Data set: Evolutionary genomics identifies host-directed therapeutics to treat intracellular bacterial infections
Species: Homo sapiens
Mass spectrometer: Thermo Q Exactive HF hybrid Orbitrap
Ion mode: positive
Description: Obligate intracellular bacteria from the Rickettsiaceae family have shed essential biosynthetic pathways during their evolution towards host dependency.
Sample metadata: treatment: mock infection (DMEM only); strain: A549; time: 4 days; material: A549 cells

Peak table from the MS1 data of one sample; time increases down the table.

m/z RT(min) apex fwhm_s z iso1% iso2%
507.2723 2.00 9.0e6 3 1 36 6
485.2902 2.00 6.7e6 3 1 36 8
516.3324 2.00 4.3e6 3 1 36 6
586.4108 2.00 4.3e6 3 1 44 11
572.3951 2.00 2.6e6 3 1 38 15
503.3420 2.00 2.6e6 3 1 30 6
523.2463 2.00 2.4e6 3 1 35 10
529.3280 2.00 2.4e6 3 - - -
558.3795 2.00 1.6e6 3 1 39 15
263.1577 2.00 1.3e6 3 1 15 7
543.3434 2.01 7.5e6 3 1 33 6
336.3262 2.01 1.3e6 4 1 29 -
376.3188 2.01 1.1e6 3 1 25 -
399.3948 2.01 8.5e5 3 1 26 -
494.3611 2.01 7.7e5 4 1 34 -
666.4349 2.05 1.2e6 3 1 39 9
415.3897 2.08 1.2e6 5 1 27 4
392.3137 2.08 8.3e5 5 1 25 -
524.3718 2.11 1.4e6 4 1 32 7
352.3212 2.12 3.0e6 4 1 24 3
374.3031 2.12 1.4e6 4 1 26 -
397.3790 2.12 9.7e5 4 1 27 -
410.3744 2.12 8.1e5 4 1 25 -
439.4262 2.12 7.7e5 4 1 28 -
494.3610 2.13 7.4e5 4 1 31 -
436.3554 2.19 3.3e6 4 1 26 4
550.3872 2.25 9.4e5 5 1 31 -
546.3535 2.30 5.6e6 3 1 30 5
504.3065 2.37 3.8e6 4 1 26 4
526.2886 2.37 2.1e6 4 1 27 5
358.3681 2.38 8.0e6 3 1 24 3
560.3353 2.39 1.2e6 3 1 31 10
403.3531 2.40 8.0e5 3 1 26 -
425.2875 2.43 1.2e6 2 1 26 3
555.3732 2.43 1.2e6 3 1 36 6
420.3322 2.43 3.9e6 3 1 25 4
448.3636 2.43 1.7e6 3 1 28 4
428.3736 2.44 1.1e6 3 1 22 -
650.4397 2.45 3.6e6 5 1 36 10
369.3841 2.45 9.2e5 3 1 27 -
